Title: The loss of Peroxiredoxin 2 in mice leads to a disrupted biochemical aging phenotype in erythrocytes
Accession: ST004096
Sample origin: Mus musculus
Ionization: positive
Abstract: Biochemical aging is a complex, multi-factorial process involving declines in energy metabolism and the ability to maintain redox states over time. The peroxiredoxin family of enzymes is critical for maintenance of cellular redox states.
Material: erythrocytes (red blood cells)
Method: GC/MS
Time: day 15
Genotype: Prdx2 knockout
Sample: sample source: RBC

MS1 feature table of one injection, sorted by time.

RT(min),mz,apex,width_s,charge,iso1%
9.72,187.2,2.0e5,1,-,-
9.72,111.1,1.6e5,1,-,-
9.72,86.1,1.5e5,1,-,-
9.72,101.1,1.4e5,1,-,-
9.72,112.1,1.4e5,1,-,-
9.72,78.9,1.2e5,1,1,13
9.72,267.3,1.1e5,2,-,-
9.72,113.0,1.0e5,1,-,-
9.72,109.1,9.8e4,1,-,-
9.72,191.0,9.1e4,2,-,-
9.72,53.2,9.1e4,2,-,-
9.72,153.2,9.0e4,1,-,-
9.72,82.2,8.1e4,1,-,-
9.72,121.2,7.2e4,2,-,-
9.72,100.2,7.1e4,1,-,-
9.72,157.1,7.1e4,2,-,-
9.72,125.0,6.7e4,2,-,-
9.72,154.7,6.2e4,2,-,-
9.72,158.2,6.0e4,2,-,-
9.72,52.5,5.9e4,2,-,-
9.72,126.8,5.9e4,2,-,-
9.72,110.2,5.7e4,1,-,-
9.72,226.6,1.0e5,2,-,-
9.73,281.1,1.2e5,3,-,-
9.73,206.1,7.3e4,1,-,-
9.73,315.2,6.1e4,2,-,-
9.73,359.1,5.9e4,1,1,20
9.74,357.1,2.4e5,1,-,-
9.74,209.1,1.0e5,7,-,-
9.74,370.2,9.0e4,1,1,30
9.74,211.1,8.7e4,1,1,23
9.74,103.0,6.2e4,2,-,-
9.77,132.9,8.6e4,2,-,-
9.77,57.0,6.0e4,1,-,-
9.77,280.7,5.9e4,2,-,-
9.79,217.1,6.1e4,2,-,-
9.80,341.1,6.1e4,1,-,-
9.80,221.2,6.8e4,3,-,-
9.80,146.2,5.9e4,2,-,-
9.81,77.3,9.9e4,3,-,-
9.82,269.1,6.5e4,2,-,-
9.82,331.2,2.0e5,1,1,29
9.82,268.3,9.0e4,1,-,-
9.82,119.1,7.5e4,1,-,-
9.83,252.1,7.4e4,2,-,-
9.83,74.1,2.0e5,2,-,-
9.83,252.6,1.6e5,2,-,-
9.83,146.4,1.3e5,1,-,-
9.83,244.8,1.3e5,1,-,-
9.83,132.9,1.0e5,2,-,-
9.83,126.3,1.0e5,1,-,-
9.83,218.1,8.0e4,1,-,-
9.83,130.3,8.0e4,2,-,-
9.83,114.0,7.9e4,1,-,-
9.83,203.1,5.7e4,2,-,-
9.84,72.2,2.1e5,2,-,-
9.84,245.2,1.7e5,2,-,-
9.84,128.2,1.7e5,1,-,-
9.84,154.3,1.3e5,2,-,-
9.84,133.2,8.9e4,3,-,-
9.84,116.1,8.4e4,2,-,-
9.84,76.0,6.0e4,2,-,-
9.84,145.4,5.9e4,2,-,-
9.84,145.0,9.6e4,2,-,-
9.84,131.1,8.4e4,2,-,-
9.84,246.3,7.1e4,1,-,-
9.85,208.2,1.6e5,2,-,-
9.85,149.1,9.8e4,2,-,-
9.85,191.0,9.1e4,1,-,-
9.86,209.2,1.1e5,4,-,-
9.87,206.5,1.9e5,2,-,-
9.88,299.1,6.5e4,3,-,-
9.89,191.2,1.0e5,1,-,-
9.90,355.2,7.4e4,1,-,-
9.90,281.1,1.4e5,2,1,25
9.90,221.0,1.2e5,1,-,-
9.90,429.2,8.1e4,1,-,-
9.91,209.1,1.1e5,4,-,-
9.93,69.2,7.6e4,2,-,-
9.94,206.0,5.9e4,3,-,-
9.95,95.8,5.9e4,1,-,-
9.96,146.4,7.0e4,2,-,-
9.97,311.9,1.1e5,2,-,-
9.97,237.2,7.2e4,1,-,-
9.97,209.3,1.1e5,1,-,-
9.97,194.2,6.1e4,1,-,-
9.98,312.4,7.4e4,2,-,-
9.99,96.2,9.2e4,1,-,-
10.02,223.1,1.6e5,1,-,-
10.02,210.4,1.6e5,1,-,-
10.02,357.2,1.1e5,1,-,-
10.02,281.1,7.1e4,4,-,-
10.02,297.5,7.1e4,2,-,-
10.02,123.5,6.4e4,1,-,-
10.02,192.2,5.8e4,1,-,-
10.02,58.0,2.5e5,2,-,-
10.02,328.3,2.5e5,1,-,-
10.02,126.9,2.4e5,1,-,-
10.02,102.1,2.2e5,1,-,-
10.02,213.1,2.1e5,1,-,-
10.02,145.3,2.0e5,2,-,-
10.02,99.2,1.9e5,1,-,-
10.02,77.1,1.9e5,2,-,-
10.02,163.0,1.9e5,1,-,-
10.02,86.1,1.8e5,1,-,-
10.02,91.1,1.6e5,2,-,-
10.02,238.1,1.5e5,1,-,-
10.02,174.1,1.3e5,1,-,-
10.02,214.0,1.3e5,1,-,-
10.02,134.0,1.2e5,2,-,-
10.02,128.0,1.2e5,1,-,-
10.02,70.1,9.7e4,1,-,-
10.02,119.1,9.6e4,1,-,-
10.02,104.9,9.3e4,1,-,-
10.02,144.1,8.6e4,2,-,-
10.02,160.7,8.4e4,2,-,-
10.02,240.1,7.6e4,1,1,26
10.02,65.0,7.6e4,1,-,-
10.02,61.0,7.4e4,1,-,-
10.02,239.2,7.3e4,1,-,-
10.02,157.9,7.3e4,1,-,-
10.02,175.2,7.2e4,1,-,-
10.02,190.1,7.1e4,1,-,-
10.02,134.9,7.0e4,2,-,-
10.02,330.1,6.8e4,1,-,-
10.02,161.3,6.7e4,1,-,-
10.02,50.9,6.6e4,1,-,-
10.02,204.6,6.3e4,3,-,-
10.03,117.1,2.5e5,1,-,-
10.03,203.2,2.4e5,1,1,20
10.03,223.8,2.3e5,1,-,-
10.03,145.0,2.3e5,2,-,-
10.03,160.2,2.1e5,1,-,-
10.03,89.1,2.0e5,1,-,-
10.03,210.0,2.0e5,1,-,-
10.03,124.3,1.9e5,2,-,-
10.03,126.1,1.8e5,1,-,-
10.03,212.1,1.7e5,1,-,-
10.03,115.0,1.5e5,1,-,-
10.03,328.0,1.5e5,1,-,-
10.03,57.1,1.5e5,1,-,-
10.03,222.1,1.4e5,1,-,-
10.03,70.8,1.3e5,1,-,-
10.03,93.1,1.0e5,1,-,-
10.03,176.2,1.0e5,2,-,-
10.03,116.0,9.4e4,2,-,-
10.03,134.1,9.1e4,2,-,-
10.03,60.1,8.9e4,1,-,-
10.03,202.6,8.5e4,1,-,-
10.03,55.1,8.3e4,2,-,-
10.03,195.1,8.2e4,2,-,-
10.03,118.0,8.1e4,1,-,-
10.03,87.2,7.3e4,1,-,-
10.03,56.1,7.2e4,1,-,-
10.03,159.3,6.7e4,2,-,-
10.03,95.1,6.5e4,1,-,-
10.03,177.1,6.3e4,1,-,-
10.03,63.7,6.1e4,2,-,-
10.03,193.1,6.1e4,1,-,-
10.03,104.1,6.0e4,2,-,-
10.03,155.1,5.9e4,2,-,-
10.03,153.1,5.7e4,1,-,-
10.03,145.7,2.4e5,2,-,-
10.03,85.8,8.6e4,2,-,-
10.03,89.9,8.5e4,1,-,-
10.03,63.1,6.8e4,2,-,-
10.03,298.0,6.5e4,2,-,-
10.03,198.0,5.9e4,1,-,-
10.06,265.1,6.1e4,2,-,-
10.07,206.0,6.2e4,5,-,-
10.08,76.6,6.4e4,1,-,-
10.10,257.2,1.7e5,1,-,-
10.10,229.2,7.7e4,1,-,-
10.10,241.1,7.5e4,1,-,-
10.10,170.1,6.8e4,1,-,-
10.11,271.3,7.9e4,1,-,-
10.11,258.3,7.1e4,2,-,-
10.11,132.7,6.2e4,4,-,-
10.11,174.4,9.7e4,2,-,-
10.12,74.1,1.2e5,2,-,-
10.12,143.1,1.1e5,1,-,-
10.12,200.2,8.8e4,1,1,23
10.12,145.8,8.2e4,2,-,-
10.12,216.4,7.1e4,1,-,-
10.12,140.5,6.7e4,2,-,-
10.12,141.0,6.3e4,1,-,-
10.12,174.0,2.2e5,2,-,-
10.12,191.0,8.9e4,3,1,19
10.12,146.2,6.5e4,1,-,-
10.13,206.2,8.6e4,3,-,-
10.15,72.7,2.5e5,2,-,-
10.16,157.2,1.5e5,1,1,14
10.16,256.3,9.0e4,1,1,16
10.16,142.2,8.9e4,1,-,-
10.18,133.1,7.3e4,2,-,-
10.19,72.4,7.6e4,1,-,-
10.20,206.6,1.2e5,3,-,-
10.21,96.1,7.8e4,3,-,-
10.21,282.2,6.1e4,1,-,-
10.22,281.1,1.2e5,2,-,-
